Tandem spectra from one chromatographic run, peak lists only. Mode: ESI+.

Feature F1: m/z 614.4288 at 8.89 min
614.4310 100
337.1032 44
317.1740 16
599.4236 11
177.1143 9
396.3662 8
201.1696 8
199.0553 7
243.1260 7
105.0702 7
163.0734 7
139.1082 6
309.2678 6
141.0611 6
427.3607 6
149.1029 6
319.1816 6
279.1242 6
267.1089 5
313.2653 5
199.1473 5
124.9985 5

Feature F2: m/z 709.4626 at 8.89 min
365.1368 100
709.4632 67
707.4016 33
366.1414 29
706.3802 19
357.2579 16
279.0604 15
401.2816 10
227.1261 9
706.4747 8
675.4583 8
303.2373 7
463.2436 6
651.3391 6
295.2188 6
696.8231 6
420.2126 6
583.2286 6
163.0756 5
161.1318 5
177.1106 5
535.3294 5

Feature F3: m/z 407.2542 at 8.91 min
136.9990 100
164.9955 76
118.9867 33
183.0027 23
283.2706 16
221.0327 11
109.1012 9
164.9666 8
193.0597 8
207.0980 8
165.9965 8
241.2154 8
137.0676 8
173.0952 8
105.0681 7
239.0719 7
157.0868 7
336.1905 6
405.2732 6
367.3373 6
137.0456 5
162.1404 5

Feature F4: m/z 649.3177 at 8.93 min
337.1024 100
649.3174 27
309.2753 17
338.1115 9
593.2485 6
595.2693 6
313.0206 4
387.0917 3
647.4461 3
331.0235 3
267.0095 3
295.0101 3
646.3973 2
447.1917 2
332.0279 2
293.9907 2
250.1201 2
285.0188 2
295.0815 2
268.0182 2
365.1350 2
594.2514 2

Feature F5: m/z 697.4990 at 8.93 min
175.1314 100
233.1744 75
423.1202 68
117.0908 64
479.1917 64
349.2574 59
291.2167 49
367.0610 47
337.1045 36
621.4123 35
186.1225 34
349.0594 34
309.2757 30
157.1187 28
159.1349 28
679.4761 27
424.1341 25
315.1189 24
609.3161 23
389.2521 22
310.2788 21
234.1760 21

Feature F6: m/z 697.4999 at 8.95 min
117.0903 100
233.1743 91
175.1309 82
423.1248 51
291.2160 42
367.0628 26
505.3369 24
479.1859 24
448.2891 23
157.1197 20
186.1234 20
349.2564 20
563.3706 19
621.4110 18
447.2974 18
99.0799 18
244.1673 17
697.5035 17
234.1758 16
273.1863 16
349.0528 16
695.4299 16

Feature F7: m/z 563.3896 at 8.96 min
207.1345 100
309.2787 57
165.0888 25
310.2804 23
251.1236 22
207.0966 20
267.1528 13
208.1384 11
249.1438 11
124.0483 9
266.1541 9
515.3172 7
177.0172 6
325.1965 5
271.2029 5
259.1801 5
455.4075 5
278.1293 5
204.1197 5
241.0313 5
411.3594 5
491.2946 5

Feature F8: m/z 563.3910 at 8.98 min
207.1351 100
309.2773 78
207.1005 64
251.1252 56
310.2815 32
249.1451 21
261.1063 14
411.3632 13
325.2043 13
153.0492 12
252.1227 12
165.0870 11
267.1558 10
561.3635 10
208.1023 10
263.1621 8
268.1560 8
176.1514 8
283.0816 8
273.1961 8
255.2269 8
561.3265 8

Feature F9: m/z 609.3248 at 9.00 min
609.3245 100
327.2263 74
309.2768 68
553.2579 34
479.2652 17
413.3784 17
328.2312 13
396.3678 11
479.1846 11
407.2020 11
310.2854 9
395.3653 9
607.4384 8
507.2522 8
480.2720 8
497.1971 7
255.1217 6
414.3890 6
607.3610 6
241.2002 6
167.1048 5
275.0462 5

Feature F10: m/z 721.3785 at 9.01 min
721.3781 100
717.4767 9
718.4661 8
719.4967 8
169.0483 7
337.1046 7
365.1339 7
337.1216 7
163.0712 7
665.3984 7
154.0844 6
489.3346 6
142.0887 5
319.0203 5
150.0695 5
366.2063 5
447.3447 5
622.3369 4
442.1395 4
702.7671 4
621.3250 4
649.2701 4

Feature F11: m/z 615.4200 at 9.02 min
615.4227 100
317.1714 31
613.4193 29
275.0918 10
337.1008 8
255.0069 8
612.4045 7
239.0087 7
311.0823 7
124.9986 6
236.9989 6
261.1036 6
339.1415 6
167.0283 6
195.1377 6
184.0565 5
139.0377 5
587.3541 5
447.3162 5
119.0852 5
335.2529 5
183.0401 5

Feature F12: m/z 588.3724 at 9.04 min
237.0025 100
209.0068 56
255.0120 55
190.9966 26
256.0160 12
238.0045 10
311.0756 7
210.0110 6
165.0193 5
227.0187 5
585.4448 2
157.0128 2
239.0075 2
237.0734 2
359.2648 2
225.0018 2
199.0244 2
192.0059 1
236.9720 1
251.1175 1
253.0146 1
271.0074 1

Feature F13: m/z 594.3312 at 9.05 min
594.3318 100
537.2651 94
591.4033 20
193.0475 19
113.0584 18
310.3097 11
463.1970 9
199.1302 8
425.2000 8
538.2663 8
340.2317 7
169.1173 7
151.0914 7
163.0794 7
297.2798 7
217.1899 7
157.1348 7
462.2434 7
591.3181 7
592.3359 7
217.0432 7
93.0959 7

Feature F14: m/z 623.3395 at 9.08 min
623.3442 100
621.4098 75
337.1029 41
357.2614 35
567.2747 32
338.1097 31
313.2338 22
195.1035 14
521.2756 13
191.1400 13
190.1684 12
565.2559 12
269.2140 11
255.1798 11
275.1165 10
185.0773 9
291.1841 9
523.2773 9
568.2874 9
278.1900 9
298.1609 9
373.2215 9

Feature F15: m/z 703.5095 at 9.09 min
365.1373 100
425.1437 46
701.4495 42
367.0686 36
687.4794 32
369.0815 32
175.1311 29
233.1710 26
481.2005 25
349.0500 22
351.0613 22
115.0771 21
163.0728 17
367.2691 16
368.0701 15
555.2667 13
522.4400 13
224.1639 13
215.1602 12
377.3291 12
627.4276 12
424.1359 12

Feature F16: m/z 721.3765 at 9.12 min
721.3804 100
337.1027 37
719.4677 16
719.4257 12
233.1693 11
365.1327 10
702.4814 10
701.4926 10
719.5179 9
157.1228 9
677.3819 8
118.0861 8
152.0997 8
209.1560 8
313.2684 7
255.1565 7
261.8499 7
711.4161 7
498.3836 6
350.1554 6
572.8491 6
354.1847 6

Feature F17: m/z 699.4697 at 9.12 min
699.4597 100
337.1008 34
115.0754 31
697.5033 31
233.1714 28
117.0913 27
175.1303 27
351.0676 25
505.3270 25
389.2680 24
423.1322 23
425.1464 22
621.4216 22
563.3795 22
561.3609 21
553.2542 20
291.2180 19
503.3084 19
571.3854 19
445.2714 18
611.3307 18
696.4892 18

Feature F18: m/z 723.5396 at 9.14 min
721.3729 100
233.1746 40
117.0905 40
175.1333 34
291.2126 23
365.1348 16
157.1215 15
204.1534 15
337.1045 14
407.2971 13
389.2445 11
349.2600 11
215.1623 11
118.0937 10
262.1925 10
465.3429 10
425.3357 10
721.4714 9
523.3818 9
541.3917 8
227.1266 8
466.3388 8

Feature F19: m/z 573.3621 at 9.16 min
257.0269 100
211.0233 24
183.0278 20
239.0181 16
167.0323 13
165.0188 12
139.0385 8
258.0341 8
275.0402 7
571.3566 6
171.0272 6
337.1004 4
243.0085 4
182.9828 4
240.0242 3
229.0344 3
166.0192 3
313.0864 2
259.0359 2
173.1037 2
109.1015 2
121.0239 2

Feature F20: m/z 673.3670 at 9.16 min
673.3673 100
407.2009 39
617.3073 8
543.2316 6
408.2033 6
618.3146 5
409.2129 4
351.1389 4
293.0315 4
571.3087 3
443.1799 3
479.2583 3
599.2905 3
671.4738 3
517.2576 3
363.2067 3
519.3256 3
333.1140 3
353.0674 2
500.2372 2
487.1888 2
305.0667 2

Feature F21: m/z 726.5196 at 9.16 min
233.1738 100
175.1325 99
117.0919 94
447.2946 47
186.1234 38
505.3231 35
389.2479 34
291.2137 30
367.2659 29
215.1429 25
407.2872 21
465.3356 21
115.0751 21
724.5397 20
313.1967 20
679.4498 20
302.2068 18
724.4718 18
176.1355 18
157.1289 17
621.4252 17
133.0866 17

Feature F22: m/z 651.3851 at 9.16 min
337.1031 100
278.9888 89
297.0000 21
338.1056 14
335.0526 11
409.1244 10
353.0596 10
250.9987 7
649.4250 7
211.0905 6
207.0038 6
279.9938 6
260.9783 5
651.3801 5
232.9824 5
307.0560 4
339.1119 4
391.1135 4
425.3716 4
363.1142 3
289.0394 3
595.3666 3

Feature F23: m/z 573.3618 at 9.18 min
257.0295 100
171.0283 63
165.0193 21
239.0169 21
243.0148 19
258.0311 14
183.0276 14
211.0323 13
229.0384 12
139.0395 9
571.4081 8
167.0343 8
259.1678 8
181.0139 6
227.0897 6
337.0990 6
463.2544 5
365.1281 5
105.0703 5
111.1175 5
193.0136 5
458.4277 5

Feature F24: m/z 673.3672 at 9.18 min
673.3663 100
407.2022 49
617.3046 14
408.2082 12
251.1252 8
487.1663 8
543.2361 7
671.4577 6
279.1273 6
293.0328 5
395.1077 5
277.0787 4
431.1001 4
125.0978 3
280.1225 3
157.0837 3
160.0468 3
176.1432 3
361.1226 3
435.2184 3
97.0695 3
599.3142 3

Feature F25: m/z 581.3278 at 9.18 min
581.3289 100
479.2596 35
407.2055 16
395.3616 10
305.1382 10
481.2723 9
507.2560 8
155.0274 7
451.1854 7
351.1776 6
423.1917 6
425.2123 6
482.2903 6
367.3367 6
525.2589 5
110.0682 5
323.1539 5
284.1666 5
287.0069 5
211.1013 5
433.1738 5
203.1041 5

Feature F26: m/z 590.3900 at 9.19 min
257.0285 100
209.0061 40
255.0128 20
237.0053 19
239.0189 16
537.2626 12
258.0313 12
211.0201 10
313.0952 8
238.0052 8
199.1316 7
190.9983 7
183.0275 7
165.0167 7
259.0350 7
227.0220 6
481.1942 5
311.0804 4
191.9952 4
275.0376 3
283.0757 3
166.0187 3

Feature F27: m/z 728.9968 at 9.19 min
729.0018 100
726.4772 51
447.2910 47
175.1329 40
679.4642 26
389.2500 24
117.0896 24
505.3398 21
255.1542 18
186.1239 17
176.1374 17
233.1729 16
313.2005 15
331.2122 15
621.4171 14
215.1454 13
244.1691 13
727.4780 13
133.0857 12
563.3858 12
564.3848 12
157.1214 11

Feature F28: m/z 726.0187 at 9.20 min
175.1315 100
117.0905 83
233.1731 73
186.1240 59
291.2177 40
447.2917 32
563.3746 31
157.1241 29
389.2501 28
349.2580 26
505.3338 23
115.0770 22
215.1493 19
465.3413 18
679.4639 16
726.0173 16
425.3075 16
621.4324 15
407.2987 14
723.4709 14
244.1628 13
367.2706 11

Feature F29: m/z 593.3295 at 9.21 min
593.3334 100
257.0290 61
537.2648 30
239.0214 14
463.1934 13
258.0331 12
199.1321 11
209.0089 8
211.0233 8
591.3903 7
482.2086 7
539.2761 6
538.2780 6
463.2547 6
464.1924 6
438.2241 5
259.0354 5
211.0057 5
591.4589 5
391.2147 5
110.1054 5
365.1318 5

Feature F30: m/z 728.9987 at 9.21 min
728.9966 100
389.2531 49
117.0909 41
447.2929 39
621.4172 35
233.1742 35
726.4786 30
175.1325 28
726.0201 22
505.3363 22
563.3789 19
215.1438 17
726.5178 17
727.4756 15
186.1252 13
679.4631 13
564.3856 11
157.1020 11
622.4323 11
545.3729 10
448.3028 10
553.4261 10

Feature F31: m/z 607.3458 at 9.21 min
607.3464 100
605.3262 30
495.2192 12
551.2751 11
224.0287 10
363.1252 10
171.0266 9
549.2621 8
550.2700 8
153.0198 7
225.0065 7
553.2593 7
477.1991 7
217.0378 6
405.2309 6
121.1042 6
167.1113 6
591.4689 6
477.2589 5
497.2346 5
99.0775 5
161.0907 5

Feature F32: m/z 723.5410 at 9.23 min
233.1736 100
117.0913 100
175.1324 85
291.2140 56
157.1248 47
186.1235 38
447.2927 36
721.3781 33
215.1622 33
389.2508 31
115.0748 29
563.3741 28
425.3102 28
349.2572 23
465.3432 23
367.2689 22
407.2981 19
505.3328 19
621.4169 18
99.0813 17
234.1800 16
273.1857 14

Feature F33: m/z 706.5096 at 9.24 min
365.1346 100
703.3778 34
542.4418 34
175.1334 31
704.3860 26
117.0921 18
366.1388 17
233.1746 14
541.4603 14
703.4637 13
447.2898 13
377.3213 12
543.4523 12
215.1461 12
157.1224 12
563.3656 11
447.1360 11
277.2129 11
540.4571 10
426.1426 9
583.8990 9
621.4306 9

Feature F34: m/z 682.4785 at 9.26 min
679.4004 100
680.4049 73
365.1324 29
337.1036 14
366.1396 7
87.0440 6
187.0213 4
271.0800 4
291.2180 4
175.1341 4
327.1458 4
261.1711 4
319.2132 4
401.2192 3
682.4684 3
327.1985 3
338.1088 3
680.5292 3
679.2871 3
679.5150 3
491.3671 3
367.2694 3

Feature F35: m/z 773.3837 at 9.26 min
773.3826 100
487.1640 14
699.3051 11
184.0715 10
770.5739 10
769.4996 8
771.4668 8
259.0286 8
315.0923 8
459.3450 7
673.3491 7
769.5723 7
199.0078 6
771.5591 6
171.0742 6
292.2135 6
269.1472 6
518.4100 6
745.4956 5
770.5328 5
757.5793 5
622.4423 5

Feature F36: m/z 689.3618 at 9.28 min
479.2574 100
689.3641 90
423.1973 39
197.0061 32
633.2972 27
687.4168 26
687.4816 23
215.0185 21
497.2708 17
169.0082 12
480.2683 12
498.2771 12
227.1274 10
577.2390 9
290.0853 9
579.2554 8
347.1609 8
187.0257 8
403.2393 8
311.0701 7
481.2612 7
215.1324 7

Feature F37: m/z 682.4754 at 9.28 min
679.3997 100
680.4065 73
289.0913 30
365.1344 30
337.1016 28
345.1512 25
401.2161 22
366.1365 21
271.0805 21
215.0176 14
197.0065 13
457.2786 10
338.1074 9
680.5027 9
680.5953 8
507.3634 7
367.1457 7
203.1324 7
157.1244 6
261.1750 6
189.1108 6
327.1991 6

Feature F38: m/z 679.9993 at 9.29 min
365.1367 100
337.1034 54
677.3945 23
203.1271 20
366.1339 20
271.0797 9
261.1659 9
175.1334 8
509.4004 8
293.2048 7
188.1040 7
117.0910 7
338.1057 6
395.2711 6
115.0716 6
201.1061 6
677.4935 6
157.1213 6
662.6158 6
401.2126 5
225.0767 5
367.1378 5

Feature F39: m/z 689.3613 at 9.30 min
689.3557 100
687.4899 38
479.2576 37
497.2707 24
633.3032 17
480.2569 16
215.0160 15
197.0083 14
687.4217 13
321.1314 9
227.1291 9
149.1288 8
271.0820 7
275.1721 6
400.1071 6
87.0789 6
423.1952 6
647.3884 6
498.2650 6
401.2181 5
634.3063 5
213.1134 5

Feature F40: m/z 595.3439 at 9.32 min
595.3439 100
539.2886 17
540.2850 8
309.2747 5
465.2112 5
310.2762 2
259.0301 2
483.2426 2
483.2112 2
227.1675 2
551.3992 2
257.0273 2
593.4268 2
310.1698 2
437.2023 2
163.0786 2
365.3505 2
592.3987 2
211.0239 2
321.0648 2
133.0793 1
87.0406 1

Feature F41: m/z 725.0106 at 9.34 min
175.1326 100
233.1745 80
117.0896 67
115.0756 57
723.3928 53
231.1597 49
723.4814 44
725.0200 40
215.1625 30
289.1961 26
387.2393 24
173.1145 23
243.1650 19
97.0655 19
445.2714 18
505.3250 18
721.3670 18
185.1187 17
331.2171 17
585.4102 16
271.1890 15
503.3280 15

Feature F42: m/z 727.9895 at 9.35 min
727.9886 100
387.2368 48
725.5190 32
561.3551 21
505.3313 20
447.3025 20
117.0898 18
233.1705 18
115.0755 16
185.1117 16
724.9990 15
195.1320 15
389.2507 15
619.4207 14
553.4141 12
585.4019 12
445.2682 12
726.4821 12
680.4680 12
175.1334 11
543.3588 11
726.1848 11

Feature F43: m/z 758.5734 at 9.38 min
184.0715 100
560.5109 95
563.3655 90
117.0960 88
260.2350 86
243.2093 60
727.4149 60
723.5497 56
756.4284 55
459.3332 54
215.1439 53
738.5001 48
364.3162 46
411.3538 45
756.5634 44
133.0855 43
755.5540 42
186.9010 39
621.4404 37
212.1390 37
445.2546 37
157.1262 36

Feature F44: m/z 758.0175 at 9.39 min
758.0164 100
755.5348 32
447.2988 30
679.4648 21
560.4940 18
755.4391 18
157.1200 15
756.4423 15
389.2497 14
722.5429 13
365.1351 12
441.2599 12
233.1785 12
302.2054 11
563.3802 10
184.0715 10
505.3374 10
291.2176 10
542.4960 9
577.5060 9
723.5596 9
737.4797 9

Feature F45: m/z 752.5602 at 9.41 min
175.1320 100
233.1738 94
117.0905 83
291.2180 45
157.1202 28
367.2714 20
505.3296 19
447.2872 17
621.4230 16
389.2561 16
186.1215 15
407.2959 15
99.0799 15
349.2604 14
262.1921 13
616.4589 13
215.1448 12
331.2049 11
239.1452 10
563.3783 10
115.0789 10
503.3154 10

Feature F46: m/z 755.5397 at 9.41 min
233.1731 100
117.0916 98
175.1321 80
186.1229 44
755.5449 40
505.3338 38
291.2171 33
157.1239 32
447.2923 29
621.4205 23
407.2978 21
389.2507 20
234.1822 20
115.0739 19
679.4692 17
251.1837 17
273.1896 15
576.4905 15
331.2448 15
752.5629 15
87.0426 14
349.2532 14

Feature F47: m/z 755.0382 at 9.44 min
175.1320 100
233.1735 80
117.0920 71
291.2141 61
186.1223 49
447.2949 42
157.1233 41
273.1847 35
389.2500 33
505.3318 30
621.4167 30
115.0764 29
755.0425 29
563.3734 27
176.1348 21
309.2274 20
349.2616 20
679.4621 19
737.4893 17
215.1519 16
99.0807 16
367.2667 15

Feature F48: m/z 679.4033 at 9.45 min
679.3979 100
677.3889 48
365.1315 42
337.1019 20
366.1360 16
676.4367 14
677.4820 14
227.1293 12
662.5909 9
338.1031 9
277.2130 9
549.2615 9
213.1134 8
287.0962 8
197.1127 7
159.1220 7
623.3452 7
83.0873 6
315.2198 6
477.3671 6
369.2946 6
676.3736 6

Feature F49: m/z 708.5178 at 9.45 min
705.3791 100
706.3821 58
705.4470 32
365.1359 28
203.1253 27
706.4597 23
366.1376 13
706.8094 13
261.1768 10
337.1051 10
319.2069 10
159.1377 10
563.3730 9
262.1729 8
149.0592 8
151.0823 7
291.2217 7
170.1205 7
706.1404 7
113.1306 6
171.1022 6
87.0597 6

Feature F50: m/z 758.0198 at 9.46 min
758.0170 100
186.1229 35
447.2918 33
117.0907 29
505.3357 26
755.5439 21
175.1334 21
621.4189 19
679.4575 19
244.1654 17
233.1743 17
389.2499 16
755.0366 13
215.1439 13
157.1207 11
273.1867 10
563.3730 10
737.5000 9
680.4576 9
560.4893 9
291.2155 8
99.0842 8

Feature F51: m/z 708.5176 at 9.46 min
705.3799 100
706.3844 64
705.4700 13
365.1339 13
706.4851 5
585.4202 5
261.1699 4
175.1300 3
233.1818 3
371.2234 3
167.1443 3
133.0837 3
401.2578 3
117.0897 3
201.1198 3
395.2691 2
313.7069 2
87.0464 2
195.1415 2
337.1071 2
599.4721 2
417.9172 2

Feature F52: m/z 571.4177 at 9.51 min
571.4166 100
569.4355 13
190.1058 5
403.2817 5
165.0806 5
145.1032 5
311.2936 4
151.1125 4
217.1969 4
316.2411 4
253.1457 4
225.1467 4
313.3148 4
489.3293 4
159.1158 3
277.1870 3
235.1252 3
424.3517 3
221.1476 3
384.2419 3
521.3648 3
255.2280 3

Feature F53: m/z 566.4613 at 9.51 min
311.2953 100
312.2987 40
563.4000 12
563.3586 11
227.0970 9
275.0864 9
564.2365 9
564.3930 9
499.3780 9
152.1435 8
141.1522 7
145.1034 7
292.1574 7
187.1420 7
205.0865 7
443.3738 7
470.3257 7
195.0676 6
550.4286 6
391.2018 6
564.3527 6
254.0741 6

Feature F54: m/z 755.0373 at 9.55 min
233.1734 100
447.2948 91
117.0916 86
175.1324 69
291.2159 65
115.0741 62
505.3300 51
387.2399 49
186.1213 46
755.0454 42
215.1436 42
185.1137 39
679.4540 35
445.2695 33
389.2498 32
337.1012 31
191.1293 30
616.4542 29
465.3423 29
231.1570 27
407.3049 27
157.1233 26

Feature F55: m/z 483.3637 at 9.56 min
483.3647 100
481.3516 13
149.0944 9
105.0241 8
337.2993 8
101.0580 8
95.0883 8
110.0921 8
111.0920 7
129.0419 6
223.1250 6
147.1176 6
181.0881 6
312.2898 5
480.3450 5

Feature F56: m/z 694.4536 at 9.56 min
694.4476 100
505.3513 80
691.4794 42
227.1248 34
506.3502 28
438.2216 27
109.1050 27
189.1194 25
437.2147 20
635.4175 20
100.1098 20
337.1140 20
415.2321 19
289.3198 17
207.1223 17
679.4877 17
249.1055 16
397.2225 15
157.0793 15
175.1223 15
407.2393 14
213.1085 14

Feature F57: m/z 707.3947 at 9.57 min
707.3966 100
651.3358 20
365.1347 10
577.2574 9
652.3378 6
333.0352 5
705.3740 5
705.4579 5
539.2893 4
295.0089 4
578.2619 3
315.0222 3
595.2673 3
649.3126 3
248.9986 3
366.1327 3
605.3226 3
633.3179 2
314.0167 2
221.0065 2
389.1058 2
313.0132 2

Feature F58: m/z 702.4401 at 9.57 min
295.0052 100
313.0163 68
425.1412 25
369.0794 24
248.9998 21
223.0242 19
296.0105 18
310.9984 10
702.4410 10
351.0719 10
267.0196 10
314.0175 9
264.9931 8
257.0319 8
370.0807 6
699.4955 6
221.0040 6
333.0338 6
292.9898 6
233.1795 5
297.0057 5
287.0323 5

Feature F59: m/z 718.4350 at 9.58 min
423.1981 100
264.9937 58
367.1411 47
311.0041 46
323.1511 34
237.0015 33
239.0874 31
424.2027 29
497.2796 28
293.0646 28
716.4639 25
397.2229 25
715.5013 23
283.0048 21
339.0680 21
531.3680 21
255.0131 21
525.2599 20
228.1289 19
239.0224 19
295.1532 18
329.0104 17

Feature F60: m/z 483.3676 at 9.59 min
293.3463 100
97.1023 85
94.0710 80
137.1262 78
151.0951 69
269.1789 65
95.0839 64
181.0959 62
281.2498 59
427.3474 58
134.1031 55
418.3181 52
121.1051 45
208.1266 45
239.1434 44

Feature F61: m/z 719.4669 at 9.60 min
719.4726 100
333.0329 24
525.2669 20
339.0681 20
311.0737 19
264.9971 19
423.2002 18
237.0018 15
293.0645 13
367.1339 11
283.0031 10
389.0984 10
255.0126 9
367.0660 8
667.3417 8
321.0645 8
717.4847 8
395.1369 7
531.3544 7
337.1137 7
310.9997 7
717.4452 6

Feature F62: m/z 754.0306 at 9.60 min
751.4221 100
115.0771 38
175.1318 36
752.4461 33
291.2137 29
752.4025 25
214.1373 21
117.0918 21
751.5073 21
505.3304 18
751.6204 18
754.0335 18
750.4886 18
233.1721 17
185.1145 16
231.1556 15
147.1149 14
157.1174 14
561.3646 14
563.3941 14
489.2096 14
445.2871 13

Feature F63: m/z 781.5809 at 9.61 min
779.4466 100
233.1734 54
117.0902 48
175.1331 48
291.2171 32
447.2983 29
779.5339 23
483.3601 23
407.3011 19
465.3264 19
425.3220 18
157.1226 17
273.1852 17
215.1660 17
349.2534 16
779.6371 15
477.3126 15
231.1607 14
777.4196 14
367.2631 13
779.5823 13
387.2288 13

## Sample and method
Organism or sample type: Homo sapiens
Mass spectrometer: maXis
Study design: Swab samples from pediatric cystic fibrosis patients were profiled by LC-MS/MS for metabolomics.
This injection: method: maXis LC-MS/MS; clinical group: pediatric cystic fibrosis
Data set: Pediatric CF samples
Tags: Cystic fibrosis, pediatric
